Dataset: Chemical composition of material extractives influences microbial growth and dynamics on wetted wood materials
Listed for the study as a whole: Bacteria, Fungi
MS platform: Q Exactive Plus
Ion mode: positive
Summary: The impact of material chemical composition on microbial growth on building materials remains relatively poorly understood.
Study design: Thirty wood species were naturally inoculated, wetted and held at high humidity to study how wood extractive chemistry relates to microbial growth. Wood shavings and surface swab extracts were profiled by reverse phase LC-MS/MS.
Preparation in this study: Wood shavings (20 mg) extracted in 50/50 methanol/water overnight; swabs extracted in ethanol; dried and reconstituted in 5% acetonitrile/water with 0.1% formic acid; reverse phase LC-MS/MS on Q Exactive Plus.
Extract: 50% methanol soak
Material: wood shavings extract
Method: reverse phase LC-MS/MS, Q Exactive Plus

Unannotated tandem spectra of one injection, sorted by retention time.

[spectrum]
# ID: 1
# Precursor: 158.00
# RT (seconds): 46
55.935 = 19,
60.987 = 15,
70.942 = 15,
78.997 = 96,
95.973 = 17,
96.961 = 12,
96.972 = 12,
106.992 = 100,
111.968 = 62,
115.964 = 22,
117.935 = 18,
117.959 = 20,
128.951 = 51,
135.945 = 14

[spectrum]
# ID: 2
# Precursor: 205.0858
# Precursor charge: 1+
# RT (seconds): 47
55.935 = 10,
78.997 = 20,
105.935 = 25,
113.964 = 21,
128.951 = 50,
133.007 = 84,
135.023 = 16,
135.945 = 20,
141.959 = 17,
145.930 = 70,
149.023 = 100,
161.039 = 24,
163.940 = 67,
179.050 = 22

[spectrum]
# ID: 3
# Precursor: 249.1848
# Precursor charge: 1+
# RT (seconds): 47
118.078 = 20,
150.067 = 8,
160.125 = 6,
161.096 = 100,
162.099 = 7,
176.119 = 6,
190.945 = 10,
198.932 = 6,
206.917 = 38,
207.918 = 11,
208.915 = 18,
224.927 = 28,
225.930 = 8,
226.926 = 18

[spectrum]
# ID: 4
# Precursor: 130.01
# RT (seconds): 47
60.987 = 26,
70.942 = 12,
72.937 = 6,
75.026 = 4,
77.999 = 15,
78.997 = 67,
87.004 = 9,
97.007 = 12,
102.013 = 18,
111.968 = 12,
112.967 = 4,
113.963 = 100,
120.023 = 6,
130.008 = 10

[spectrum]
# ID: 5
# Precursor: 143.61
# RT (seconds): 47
60.987 = 18,
78.997 = 13,
84.960 = 50,
102.013 = 100,
120.023 = 43

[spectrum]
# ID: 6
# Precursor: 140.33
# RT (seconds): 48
57.935 = 4,
67.935 = 10,
81.070 = 4,
82.014 = 100,
85.945 = 4,
95.085 = 9,
98.961 = 28,
100.024 = 24,
108.961 = 6,
110.953 = 4,
111.968 = 10,
116.972 = 11,
126.973 = 11,
128.963 = 5

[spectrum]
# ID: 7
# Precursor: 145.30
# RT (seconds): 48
68.982 = 11,
82.014 = 27,
84.959 = 5,
85.945 = 8,
86.993 = 8,
100.076 = 6,
102.013 = 5,
103.955 = 24,
104.009 = 14,
110.009 = 100,
121.966 = 7,
122.019 = 17,
126.972 = 5,
128.019 = 27

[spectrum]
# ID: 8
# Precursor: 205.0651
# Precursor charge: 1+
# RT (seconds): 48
78.997 = 23,
105.935 = 9,
106.992 = 19,
128.951 = 23,
130.075 = 20,
133.007 = 100,
135.023 = 21,
136.040 = 16,
145.929 = 38,
149.023 = 45,
161.039 = 28,
163.940 = 31,
179.049 = 33,
205.065 = 16

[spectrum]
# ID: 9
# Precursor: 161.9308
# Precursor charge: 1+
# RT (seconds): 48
79.876 = 7,
81.998 = 14,
84.960 = 100,
88.085 = 10,
98.961 = 4,
113.963 = 10,
114.956 = 9,
114.965 = 9,
115.963 = 8,
121.007 = 8,
125.986 = 11,
133.065 = 4,
144.023 = 7,
145.034 = 4

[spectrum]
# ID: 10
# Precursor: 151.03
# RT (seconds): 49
68.982 = 21,
73.065 = 5,
82.014 = 49,
83.014 = 5,
84.978 = 4,
86.993 = 10,
100.024 = 9,
108.892 = 16,
108.900 = 30,
110.009 = 100,
111.009 = 11,
111.134 = 29,
117.051 = 7,
128.019 = 26

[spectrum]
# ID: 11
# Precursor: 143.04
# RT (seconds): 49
60.987 = 17,
78.997 = 12,
84.011 = 6,
84.959 = 48,
98.122 = 5,
98.129 = 6,
100.043 = 18,
101.020 = 41,
102.013 = 100,
103.021 = 40,
104.041 = 17,
106.131 = 5,
113.963 = 5,
120.023 = 40

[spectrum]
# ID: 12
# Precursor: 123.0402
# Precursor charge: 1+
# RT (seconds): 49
56.965 = 30,
61.007 = 51,
68.982 = 38,
69.983 = 4,
70.013 = 63,
79.018 = 22,
82.014 = 100,
83.014 = 12,
86.993 = 33,
87.993 = 4,
95.049 = 3,
100.024 = 22,
105.003 = 4

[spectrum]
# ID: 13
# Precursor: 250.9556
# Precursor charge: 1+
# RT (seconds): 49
170.076 = 4,
178.971 = 10,
190.944 = 11,
192.977 = 4,
204.773 = 6,
205.064 = 11,
208.916 = 5,
219.749 = 10,
219.772 = 22,
222.960 = 100,
226.218 = 19,
226.243 = 10,
226.926 = 5,
232.981 = 9

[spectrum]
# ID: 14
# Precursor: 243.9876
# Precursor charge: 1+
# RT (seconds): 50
170.951 = 4,
174.966 = 12,
176.982 = 6,
190.942 = 6,
192.977 = 34,
199.947 = 5,
201.974 = 6,
202.960 = 45,
203.076 = 10,
203.961 = 5,
220.972 = 100,
221.930 = 4,
221.973 = 11,
234.988 = 3

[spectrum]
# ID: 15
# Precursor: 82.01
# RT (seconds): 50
53.019 = 14,
58.998 = 17,
59.887 = 2,
61.087 = 8,
62.024 = 49,
62.982 = 7,
62.986 = 2,
67.021 = 2,
69.878 = 2,
69.882 = 10,
71.029 = 61,
78.037 = 7,
79.891 = 9,
82.014 = 100

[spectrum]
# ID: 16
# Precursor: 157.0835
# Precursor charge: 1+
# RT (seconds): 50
60.987 = 18,
78.997 = 100,
97.007 = 7,
106.992 = 77,
116.976 = 7,
125.002 = 5

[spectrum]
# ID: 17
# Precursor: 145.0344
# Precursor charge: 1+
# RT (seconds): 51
68.982 = 14,
82.014 = 28,
84.960 = 61,
86.993 = 10,
100.024 = 5,
110.009 = 100,
128.019 = 24

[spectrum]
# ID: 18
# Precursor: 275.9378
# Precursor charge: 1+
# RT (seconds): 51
84.960 = 8,
157.049 = 9,
178.931 = 5,
189.021 = 4,
198.940 = 5,
205.929 = 4,
206.916 = 100,
215.914 = 5,
216.909 = 7,
216.950 = 5,
224.927 = 68,
233.924 = 11,
234.913 = 28,
252.923 = 18

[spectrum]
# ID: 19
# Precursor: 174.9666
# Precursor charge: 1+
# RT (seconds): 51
60.987 = 8,
78.997 = 71,
97.007 = 6,
106.992 = 100,
110.009 = 6,
116.976 = 4,
121.007 = 7,
125.002 = 8,
130.008 = 4,
158.003 = 64

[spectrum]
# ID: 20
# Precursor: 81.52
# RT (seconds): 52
53.019 = 26,
58.998 = 24,
62.024 = 89,
67.022 = 7,
71.029 = 100,
78.037 = 7

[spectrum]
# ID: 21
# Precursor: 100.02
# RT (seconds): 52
56.965 = 100,
61.007 = 36,
70.013 = 44,
70.980 = 3,
79.018 = 19,
82.014 = 55,
83.014 = 5

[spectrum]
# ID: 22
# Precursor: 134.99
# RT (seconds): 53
56.965 = 16,
60.987 = 43,
70.980 = 4,
73.065 = 44,
78.997 = 100,
89.059 = 9,
97.007 = 17,
106.992 = 20

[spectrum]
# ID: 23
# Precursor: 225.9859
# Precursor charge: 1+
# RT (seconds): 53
84.959 = 11,
143.959 = 9,
170.969 = 6,
179.974 = 8,
184.969 = 40,
190.944 = 100,
191.961 = 8,
193.971 = 13,
196.962 = 8,
199.947 = 8,
204.959 = 6,
206.916 = 30,
208.955 = 39,
213.963 = 6

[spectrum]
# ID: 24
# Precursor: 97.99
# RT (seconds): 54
56.965 = 100,
60.987 = 44,
61.007 = 4,
70.013 = 7,
72.937 = 26,
77.999 = 13,
78.997 = 38,
87.004 = 10,
90.948 = 8

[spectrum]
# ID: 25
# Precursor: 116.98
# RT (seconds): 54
56.965 = 16,
82.014 = 100,
100.024 = 24

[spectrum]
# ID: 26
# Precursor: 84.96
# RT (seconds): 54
56.965 = 83,
62.024 = 6,
71.952 = 11,
82.013 = 34,
84.960 = 100

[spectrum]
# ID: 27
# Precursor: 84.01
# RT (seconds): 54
54.017 = 11,
56.965 = 9,
58.998 = 3,
59.999 = 7,
60.996 = 19,
62.024 = 3,
63.023 = 48,
68.020 = 4,
71.029 = 3,
72.028 = 59,
81.033 = 2,
82.014 = 20,
84.011 = 100

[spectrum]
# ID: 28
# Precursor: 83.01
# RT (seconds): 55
53.019 = 32,
54.017 = 6,
58.998 = 28,
59.999 = 4,
60.995 = 6,
62.024 = 97,
63.023 = 17,
67.022 = 8,
71.029 = 100,
72.028 = 21,
78.037 = 5

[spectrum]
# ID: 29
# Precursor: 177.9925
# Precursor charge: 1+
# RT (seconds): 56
60.987 = 13,
78.997 = 100,
84.959 = 20,
97.969 = 12,
106.992 = 96,
107.995 = 20,
108.996 = 20,
113.963 = 42,
133.007 = 27,
141.958 = 21,
149.023 = 18,
159.006 = 42,
160.007 = 19,
161.012 = 15

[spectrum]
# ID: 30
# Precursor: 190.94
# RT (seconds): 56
68.982 = 4,
82.014 = 10,
84.960 = 32,
110.009 = 100,
121.007 = 7,
125.986 = 7,
128.019 = 26,
132.902 = 7

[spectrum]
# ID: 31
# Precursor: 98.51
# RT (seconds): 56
56.965 = 100,
61.007 = 33,
70.013 = 36,
72.937 = 6,
79.018 = 14

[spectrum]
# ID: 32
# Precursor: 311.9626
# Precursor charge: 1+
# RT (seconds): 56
84.960 = 57,
91.054 = 32,
149.023 = 20,
174.900 = 51,
202.895 = 58,
230.889 = 100,
248.901 = 22,
262.967 = 14,
270.935 = 47,
271.053 = 26,
276.930 = 17,
288.947 = 49,
289.060 = 23,
292.933 = 14

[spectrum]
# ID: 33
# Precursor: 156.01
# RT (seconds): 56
56.965 = 38,
68.982 = 24,
72.937 = 38,
82.014 = 50,
84.960 = 5,
86.993 = 11,
97.001 = 10,
97.991 = 6,
100.024 = 8,
110.009 = 100,
111.009 = 10,
113.964 = 80,
114.964 = 5,
128.019 = 25

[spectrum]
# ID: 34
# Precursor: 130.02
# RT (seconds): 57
60.987 = 47,
69.983 = 8,
70.980 = 30,
78.997 = 100,
83.014 = 12,
84.011 = 34,
86.018 = 6,
88.981 = 5,
88.990 = 6,
97.007 = 14,
102.013 = 33,
111.010 = 7,
112.006 = 28,
120.024 = 9

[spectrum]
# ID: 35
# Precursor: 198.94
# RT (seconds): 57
60.987 = 4,
78.997 = 44,
106.992 = 62,
116.976 = 6,
121.007 = 3,
125.002 = 4,
158.003 = 100

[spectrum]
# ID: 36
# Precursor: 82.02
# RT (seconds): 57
53.019 = 28,
58.998 = 27,
62.024 = 94,
67.022 = 8,
69.031 = 3,
71.029 = 100,
78.037 = 6

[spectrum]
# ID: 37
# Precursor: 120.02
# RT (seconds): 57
60.987 = 61,
78.997 = 33,
83.014 = 9,
84.011 = 24,
84.960 = 46,
97.007 = 5,
102.013 = 100,
120.023 = 36

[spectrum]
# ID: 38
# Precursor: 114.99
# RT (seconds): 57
53.019 = 5,
56.965 = 100,
62.024 = 46,
63.023 = 9,
70.980 = 3,
71.029 = 65,
72.028 = 11,
72.937 = 13,
78.037 = 9,
82.014 = 71,
83.014 = 11,
84.011 = 14,
100.024 = 6,
104.908 = 4

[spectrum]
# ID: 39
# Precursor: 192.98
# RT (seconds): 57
68.982 = 5,
82.014 = 11,
110.009 = 100,
111.009 = 24,
112.006 = 11,
128.019 = 26,
129.020 = 6,
130.017 = 3,
147.023 = 10,
174.967 = 12,
192.977 = 32

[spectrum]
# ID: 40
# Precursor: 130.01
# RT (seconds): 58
60.987 = 49,
69.983 = 10,
70.980 = 23,
78.997 = 100,
83.014 = 10,
84.011 = 27,
86.018 = 6,
88.990 = 5,
97.007 = 12,
102.013 = 29,
111.009 = 8,
112.006 = 19,
120.024 = 7,
130.008 = 13

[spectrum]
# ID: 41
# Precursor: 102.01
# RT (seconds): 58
56.965 = 100,
60.958 = 7,
60.987 = 7,
61.007 = 32,
62.024 = 5,
70.013 = 37,
71.029 = 6,
79.018 = 15,
82.014 = 11,
83.014 = 7,
84.011 = 24,
84.960 = 87

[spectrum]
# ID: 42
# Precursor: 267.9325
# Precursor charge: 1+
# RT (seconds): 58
84.960 = 12,
174.975 = 4,
184.960 = 27,
185.961 = 7,
190.944 = 6,
201.974 = 5,
202.970 = 100,
203.972 = 25,
204.968 = 5,
216.985 = 4,
220.981 = 40,
221.982 = 11,
222.961 = 20

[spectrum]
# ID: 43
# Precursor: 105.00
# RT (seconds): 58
56.965 = 3,
68.982 = 100,
69.983 = 11,
86.993 = 50,
87.993 = 6,
101.008 = 4,
105.003 = 5

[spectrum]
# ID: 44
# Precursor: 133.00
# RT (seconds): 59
56.965 = 60,
68.982 = 100,
69.983 = 11,
72.937 = 45,
78.997 = 6,
82.014 = 4,
86.993 = 51,
87.993 = 4,
97.001 = 6,
97.991 = 4,
105.003 = 5,
113.963 = 29,
114.987 = 24,
132.998 = 8

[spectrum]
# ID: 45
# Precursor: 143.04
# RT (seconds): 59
60.987 = 7,
78.997 = 3,
83.014 = 5,
84.011 = 15,
84.959 = 100,
102.013 = 36,
120.023 = 13

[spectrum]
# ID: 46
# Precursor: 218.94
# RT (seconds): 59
129.022 = 6,
147.033 = 4,
172.978 = 3,
173.048 = 16,
176.963 = 14,
182.962 = 36,
183.963 = 4,
191.059 = 11,
194.974 = 38,
200.973 = 100,
201.974 = 11

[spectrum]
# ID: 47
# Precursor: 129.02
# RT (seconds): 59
60.987 = 39,
68.982 = 91,
69.983 = 29,
70.980 = 31,
78.997 = 84,
82.014 = 100,
83.014 = 32,
84.011 = 34,
86.993 = 16,
100.024 = 11,
102.013 = 25,
110.008 = 70,
111.009 = 24,
112.006 = 27

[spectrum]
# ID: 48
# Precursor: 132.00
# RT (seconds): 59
60.986 = 6,
68.982 = 73,
70.012 = 4,
71.952 = 5,
72.937 = 100,
78.997 = 9,
82.014 = 4,
84.959 = 6,
86.993 = 34,
90.948 = 3,
97.001 = 6,
104.008 = 4,
113.963 = 59,
114.987 = 19

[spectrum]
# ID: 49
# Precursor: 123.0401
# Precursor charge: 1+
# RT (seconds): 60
56.965 = 46,
61.007 = 85,
68.982 = 39,
69.983 = 5,
70.013 = 90,
79.018 = 31,
82.014 = 100,
83.014 = 11,
86.993 = 21,
100.024 = 13

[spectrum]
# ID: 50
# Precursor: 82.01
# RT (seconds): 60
53.019 = 12,
58.998 = 12,
62.024 = 44,
67.022 = 5,
71.029 = 53,
78.037 = 3,
82.014 = 100

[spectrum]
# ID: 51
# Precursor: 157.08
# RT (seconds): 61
60.987 = 16,
63.002 = 4,
78.997 = 100,
97.007 = 6,
106.992 = 77,
116.976 = 8,
125.002 = 4

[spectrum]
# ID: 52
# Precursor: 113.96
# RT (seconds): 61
53.019 = 20,
56.965 = 4,
58.998 = 3,
62.024 = 69,
69.032 = 4,
71.029 = 87,
72.937 = 37,
78.037 = 9,
78.997 = 3,
82.014 = 100,
83.014 = 8,
84.960 = 3,
100.024 = 9,
104.908 = 5

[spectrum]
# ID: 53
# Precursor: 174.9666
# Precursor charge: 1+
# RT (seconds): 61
60.987 = 8,
78.997 = 70,
97.008 = 6,
106.992 = 100,
110.009 = 21,
111.009 = 5,
116.976 = 4,
121.007 = 7,
125.002 = 8,
128.019 = 5,
130.008 = 4,
158.003 = 65

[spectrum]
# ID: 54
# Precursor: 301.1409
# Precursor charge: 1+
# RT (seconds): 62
84.959 = 45,
190.944 = 44,
208.954 = 19,
214.917 = 5,
218.909 = 7,
218.939 = 100,
231.019 = 10,
233.018 = 5,
234.931 = 5,
236.950 = 32,
246.932 = 9,
264.940 = 5,
282.939 = 67,
301.141 = 12

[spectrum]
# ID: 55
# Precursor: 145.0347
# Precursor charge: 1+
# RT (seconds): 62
68.982 = 13,
82.014 = 27,
84.960 = 55,
86.993 = 10,
100.024 = 5,
104.008 = 4,
110.008 = 100,
122.019 = 3,
128.019 = 23

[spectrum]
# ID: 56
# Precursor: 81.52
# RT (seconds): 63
53.019 = 27,
58.998 = 25,
62.024 = 97,
67.022 = 9,
69.032 = 4,
71.029 = 100,
78.037 = 5

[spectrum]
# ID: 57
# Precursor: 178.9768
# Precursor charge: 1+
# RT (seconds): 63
56.965 = 29,
60.987 = 16,
78.997 = 100,
84.960 = 63,
97.001 = 19,
97.008 = 19,
106.992 = 49,
108.996 = 26,
113.964 = 35,
114.987 = 15,
133.007 = 79,
151.018 = 17,
160.007 = 25,
161.012 = 33

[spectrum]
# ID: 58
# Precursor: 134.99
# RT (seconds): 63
56.965 = 10,
60.987 = 41,
70.980 = 7,
73.065 = 8,
78.997 = 100,
88.990 = 3,
93.013 = 3,
97.007 = 16,
106.992 = 18

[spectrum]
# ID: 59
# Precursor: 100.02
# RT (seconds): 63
56.965 = 100,
61.007 = 38,
70.013 = 45,
79.018 = 16,
82.014 = 63,
83.014 = 6

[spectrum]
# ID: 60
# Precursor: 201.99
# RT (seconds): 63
60.987 = 4,
78.997 = 19,
84.959 = 6,
102.013 = 7,
130.008 = 100,
148.018 = 4,
150.981 = 4,
161.012 = 7,
175.081 = 9

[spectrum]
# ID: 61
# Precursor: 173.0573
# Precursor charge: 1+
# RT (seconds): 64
68.982 = 5,
82.014 = 11,
84.960 = 7,
86.993 = 3,
102.013 = 5,
104.009 = 6,
110.009 = 100,
114.987 = 4,
122.019 = 5,
128.019 = 25,
132.003 = 32,
150.014 = 4

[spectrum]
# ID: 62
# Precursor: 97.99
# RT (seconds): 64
56.965 = 100,
60.987 = 69,
61.007 = 5,
70.013 = 8,
70.980 = 4,
72.937 = 9,
77.999 = 5,
78.997 = 85,
80.993 = 3,
87.004 = 4,
90.948 = 4,
93.013 = 3

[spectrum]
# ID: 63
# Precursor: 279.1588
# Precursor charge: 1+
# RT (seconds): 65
57.070 = 9,
84.959 = 12,
149.023 = 100,
150.027 = 6,
190.944 = 7,
192.977 = 6,
218.939 = 13,
220.934 = 4,
236.950 = 5

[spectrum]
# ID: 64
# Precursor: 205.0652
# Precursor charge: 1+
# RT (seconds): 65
78.997 = 27,
90.976 = 47,
105.012 = 11,
106.992 = 27,
133.007 = 100,
135.023 = 19,
149.023 = 18,
161.039 = 30,
164.983 = 15,
177.079 = 14,
179.049 = 22,
183.973 = 15,
187.082 = 12,
205.066 = 17

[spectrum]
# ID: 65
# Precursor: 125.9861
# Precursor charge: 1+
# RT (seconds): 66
56.965 = 4,
60.987 = 45,
70.980 = 8,
78.997 = 82,
80.993 = 12,
84.011 = 4,
84.960 = 100,
97.007 = 13,
99.003 = 5,
106.992 = 3

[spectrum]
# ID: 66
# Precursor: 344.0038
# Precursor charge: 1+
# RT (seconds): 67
122.924 = 6,
230.993 = 40,
245.951 = 10,
258.989 = 11,
276.998 = 10,
284.969 = 9,
302.977 = 63,
320.987 = 100,
324.973 = 9,
338.996 = 14

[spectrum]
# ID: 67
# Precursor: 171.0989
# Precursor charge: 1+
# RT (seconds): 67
60.987 = 6,
78.997 = 21,
84.011 = 4,
84.960 = 8,
88.952 = 3,
97.007 = 4,
102.013 = 16,
111.009 = 9,
112.006 = 24,
120.023 = 5,
121.007 = 7,
130.008 = 100,
148.018 = 5,
171.099 = 9

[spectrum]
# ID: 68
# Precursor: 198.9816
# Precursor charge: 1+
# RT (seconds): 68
60.987 = 7,
78.997 = 70,
97.007 = 5,
106.992 = 100,
116.976 = 7,
121.007 = 7,
125.002 = 8,
158.002 = 99

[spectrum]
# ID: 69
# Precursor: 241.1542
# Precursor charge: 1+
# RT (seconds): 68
128.107 = 1,
164.070 = 3,
173.003 = 1,
182.962 = 1,
196.097 = 1,
198.982 = 18,
199.985 = 4,
200.972 = 5,
216.992 = 7,
217.995 = 1,
218.983 = 2,
222.961 = 11,
241.154 = 100

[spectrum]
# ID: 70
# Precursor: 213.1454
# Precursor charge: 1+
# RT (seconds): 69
81.033 = 26,
84.960 = 12,
109.028 = 14,
125.987 = 4,
163.018 = 4,
170.987 = 5,
173.002 = 100,
188.998 = 10,
191.013 = 32,
194.964 = 10,
213.145 = 33

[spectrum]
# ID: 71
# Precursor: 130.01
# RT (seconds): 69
60.987 = 47,
69.983 = 5,
70.065 = 14,
70.980 = 9,
78.997 = 100,
84.011 = 11,
97.008 = 12,
102.013 = 27,
112.006 = 11,
120.024 = 8,
130.008 = 14

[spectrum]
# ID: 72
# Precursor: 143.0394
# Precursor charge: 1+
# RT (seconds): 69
60.987 = 14,
78.997 = 15,
83.014 = 3,
84.011 = 11,
84.960 = 57,
102.013 = 100,
120.023 = 42,
134.039 = 3

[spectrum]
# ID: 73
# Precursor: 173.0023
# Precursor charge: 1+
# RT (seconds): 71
70.065 = 11,
78.997 = 6,
82.014 = 5,
102.013 = 14,
104.009 = 18,
110.009 = 45,
120.023 = 7,
121.007 = 12,
122.019 = 16,
128.019 = 11,
130.008 = 7,
132.003 = 100,
150.014 = 14,
173.002 = 6

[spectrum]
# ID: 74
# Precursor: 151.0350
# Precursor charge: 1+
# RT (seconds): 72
68.982 = 23,
78.997 = 5,
82.014 = 53,
83.014 = 6,
86.993 = 14,
100.024 = 13,
104.008 = 10,
110.009 = 100,
111.009 = 12,
114.987 = 10,
122.019 = 8,
128.019 = 28,
132.003 = 21,
132.998 = 5

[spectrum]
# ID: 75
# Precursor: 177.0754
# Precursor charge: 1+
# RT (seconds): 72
60.987 = 10,
78.997 = 77,
81.033 = 32,
85.028 = 4,
97.007 = 8,
106.992 = 100,
109.028 = 5,
121.007 = 7,
125.002 = 8,
130.008 = 3,
149.023 = 8,
158.003 = 46,
159.006 = 6

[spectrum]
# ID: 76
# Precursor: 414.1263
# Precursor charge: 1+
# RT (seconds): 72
81.033 = 6,
169.007 = 14,
173.038 = 6,
187.018 = 6,
201.033 = 26,
217.068 = 37,
218.071 = 17,
219.044 = 11,
219.072 = 34,
237.054 = 100,
238.058 = 12,
279.065 = 30,
293.081 = 17,
414.127 = 19

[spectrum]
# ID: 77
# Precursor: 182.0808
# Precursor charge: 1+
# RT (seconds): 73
69.033 = 26,
72.937 = 18,
83.049 = 7,
87.044 = 42,
95.049 = 8,
95.133 = 8,
96.044 = 53,
96.962 = 11,
97.035 = 6,
97.968 = 24,
113.963 = 100,
115.151 = 25,
141.958 = 37,
182.081 = 47

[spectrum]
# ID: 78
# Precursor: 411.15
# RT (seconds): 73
169.007 = 5,
184.102 = 4,
205.159 = 13,
208.038 = 8,
210.988 = 18,
213.990 = 42,
217.068 = 100,
218.071 = 4,
220.189 = 5,
220.212 = 41,
230.044 = 11,
236.967 = 5,
237.054 = 6,
307.059 = 8

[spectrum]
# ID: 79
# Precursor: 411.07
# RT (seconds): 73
169.007 = 5,
205.160 = 10,
208.051 = 9,
210.976 = 5,
210.998 = 7,
213.995 = 53,
217.067 = 100,
220.206 = 55,
230.048 = 10,
236.965 = 8,
237.054 = 7,
244.227 = 5,
251.799 = 5,
307.059 = 8

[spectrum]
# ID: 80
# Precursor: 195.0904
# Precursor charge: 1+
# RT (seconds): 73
69.033 = 4,
75.015 = 4,
76.946 = 5,
78.948 = 6,
81.033 = 100,
82.037 = 4,
85.028 = 3,
106.853 = 6,
107.931 = 11,
109.028 = 33,
110.142 = 11,
113.059 = 4,
127.039 = 3,
141.054 = 7

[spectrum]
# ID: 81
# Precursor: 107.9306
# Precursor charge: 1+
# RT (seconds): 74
53.039 = 12,
78.997 = 4,
81.033 = 100

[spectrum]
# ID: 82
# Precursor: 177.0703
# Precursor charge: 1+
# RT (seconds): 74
60.987 = 12,
71.049 = 9,
78.997 = 94,
81.033 = 100,
85.028 = 14,
97.007 = 10,
99.044 = 5,
106.992 = 99,
109.028 = 16,
121.007 = 5,
125.002 = 8,
149.023 = 15,
158.003 = 52,
159.006 = 6

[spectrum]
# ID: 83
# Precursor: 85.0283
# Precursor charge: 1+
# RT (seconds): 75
54.987 = 3,
55.054 = 5,
57.033 = 9,
69.033 = 16,
85.028 = 100

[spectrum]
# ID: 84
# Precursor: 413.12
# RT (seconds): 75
81.033 = 5,
169.007 = 7,
187.018 = 4,
201.033 = 11,
217.068 = 63,
218.071 = 56,
219.045 = 4,
219.073 = 16,
237.054 = 53,
238.058 = 7,
279.065 = 16,
293.080 = 9,
308.063 = 9,
413.123 = 100

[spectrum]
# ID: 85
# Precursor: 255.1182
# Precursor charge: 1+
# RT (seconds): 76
60.044 = 3,
61.040 = 100,
81.033 = 15,
109.028 = 5,
176.052 = 3,
195.113 = 6,
205.055 = 9,
214.059 = 75,
233.033 = 7,
237.055 = 7,
251.044 = 6

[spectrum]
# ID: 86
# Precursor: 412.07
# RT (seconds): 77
169.007 = 12,
187.018 = 7,
201.033 = 6,
217.068 = 100,
218.071 = 12,
237.054 = 21,
245.059 = 4,
307.059 = 19,
308.063 = 4

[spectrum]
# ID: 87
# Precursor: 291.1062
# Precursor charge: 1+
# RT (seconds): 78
69.033 = 39,
71.049 = 4,
81.033 = 100,
85.028 = 5,
97.028 = 57,
98.069 = 4,
109.028 = 49,
113.060 = 20,
129.067 = 4,
157.007 = 4,
171.023 = 5,
187.018 = 6,
199.018 = 4,
201.034 = 6

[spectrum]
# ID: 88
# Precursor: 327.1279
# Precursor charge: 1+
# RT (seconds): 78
69.034 = 7,
81.033 = 100,
85.028 = 7,
97.028 = 9,
98.984 = 20,
109.028 = 51,
113.059 = 8,
127.039 = 4,
134.045 = 3,
141.054 = 11,
159.065 = 8,
177.075 = 3,
195.087 = 3,
237.056 = 3

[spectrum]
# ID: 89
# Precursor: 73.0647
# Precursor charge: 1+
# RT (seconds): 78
55.054 = 45,
56.017 = 14,
65.380 = 19,
73.065 = 100

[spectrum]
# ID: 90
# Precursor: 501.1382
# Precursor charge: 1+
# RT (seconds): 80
81.033 = 100,
82.037 = 8,
85.028 = 9,
108.028 = 5,
109.028 = 63,
129.018 = 9,
192.205 = 6,
199.018 = 7,
237.054 = 24,
243.043 = 7,
253.029 = 6,
279.066 = 35,
285.690 = 6,
291.066 = 11

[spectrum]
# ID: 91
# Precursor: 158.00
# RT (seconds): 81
60.987 = 5,
78.997 = 32,
81.033 = 100,
85.065 = 3,
87.044 = 9,
97.008 = 3,
106.992 = 27,
109.028 = 16
